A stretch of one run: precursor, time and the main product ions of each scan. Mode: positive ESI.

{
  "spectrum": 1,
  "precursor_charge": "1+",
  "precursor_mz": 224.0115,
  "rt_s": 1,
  "msms": [[149.1446, 9], [177.1332, 5], [178.0964, 2], [180.1000, 3], [182.0767, 14], [182.8908, 100], [184.0000, 4], [195.0371, 11]]
}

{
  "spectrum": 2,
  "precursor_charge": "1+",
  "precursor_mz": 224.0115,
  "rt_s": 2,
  "msms": [[135.0497, 2], [149.0587, 3], [151.0520, 2], [177.0234, 10], [178.0453, 2], [179.0874, 5], [181.8306, 11], [182.8878, 100], [184.0013, 3], [195.0450, 8], [201.0240, 2]]
}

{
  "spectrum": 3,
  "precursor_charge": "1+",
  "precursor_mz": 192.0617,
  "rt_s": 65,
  "msms": [[144.9656, 22], [146.0217, 2], [149.9142, 100], [150.9686, 39], [151.9626, 4], [156.0049, 2]]
}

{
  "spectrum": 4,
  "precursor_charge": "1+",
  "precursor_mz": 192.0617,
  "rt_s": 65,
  "msms": [[145.0030, 36], [145.9648, 5], [149.0569, 3], [149.9504, 100], [150.9587, 64], [155.0345, 4]]
}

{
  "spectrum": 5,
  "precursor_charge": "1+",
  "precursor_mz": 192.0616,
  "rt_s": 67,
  "msms": [[136.0355, 3], [145.0186, 49], [146.0158, 5], [149.9128, 100], [150.9505, 72], [154.9008, 4], [155.9209, 3]]
}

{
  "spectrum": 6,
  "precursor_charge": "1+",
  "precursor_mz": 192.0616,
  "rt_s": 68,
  "msms": [[136.1617, 3], [144.9788, 43], [145.9570, 7], [149.0597, 3], [149.8949, 100], [150.9361, 78], [155.0138, 4], [156.0150, 3], [162.8419, 2]]
}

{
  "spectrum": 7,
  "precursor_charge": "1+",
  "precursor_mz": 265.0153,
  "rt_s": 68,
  "msms": [[122.0556, 26], [144.0373, 14], [223.9070, 100]]
}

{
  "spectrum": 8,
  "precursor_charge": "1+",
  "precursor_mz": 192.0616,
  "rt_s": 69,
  "msms": [[85.0123, 2], [132.9663, 2], [136.0984, 3], [144.9976, 45], [145.9561, 4], [149.0484, 2], [149.9566, 100], [150.9908, 68], [154.9154, 7], [156.0576, 3], [162.8135, 3]]
}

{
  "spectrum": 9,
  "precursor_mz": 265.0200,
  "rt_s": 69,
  "msms": [[122.0724, 56], [127.0335, 4], [139.0801, 11], [143.9946, 30], [223.8494, 100], [241.7333, 6]]
}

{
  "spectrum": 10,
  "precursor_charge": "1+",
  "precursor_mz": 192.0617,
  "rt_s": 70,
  "msms": [[85.1220, 3], [132.8257, 3], [135.9944, 3], [145.0342, 42], [146.1022, 6], [149.0054, 3], [149.9177, 100], [150.9539, 73], [154.9186, 3], [156.0546, 4], [164.0642, 2]]
}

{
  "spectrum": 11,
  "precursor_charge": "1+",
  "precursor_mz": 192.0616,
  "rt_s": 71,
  "msms": [[84.8691, 3], [144.9835, 37], [146.0483, 4], [149.9606, 100], [150.9013, 63], [154.9181, 4], [163.2129, 2]]
}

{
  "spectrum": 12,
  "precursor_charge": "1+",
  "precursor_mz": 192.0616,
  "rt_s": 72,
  "msms": [[144.9490, 18], [146.0288, 3], [149.9214, 100], [150.9349, 74], [151.8715, 7], [155.1085, 3]]
}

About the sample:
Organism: Thalassiosira pseudonana
Instrument: Thermo Scientific LTQ FT Ultra
Study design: The study characterizes dissolved organic matter produced by the diatom Thalassiosira pseudonana using untargeted metabolomics. It profiles both intracellular (endo) and extracellular (exo) metabolites.
Extract: 90:10 water:acetonitrile
Method: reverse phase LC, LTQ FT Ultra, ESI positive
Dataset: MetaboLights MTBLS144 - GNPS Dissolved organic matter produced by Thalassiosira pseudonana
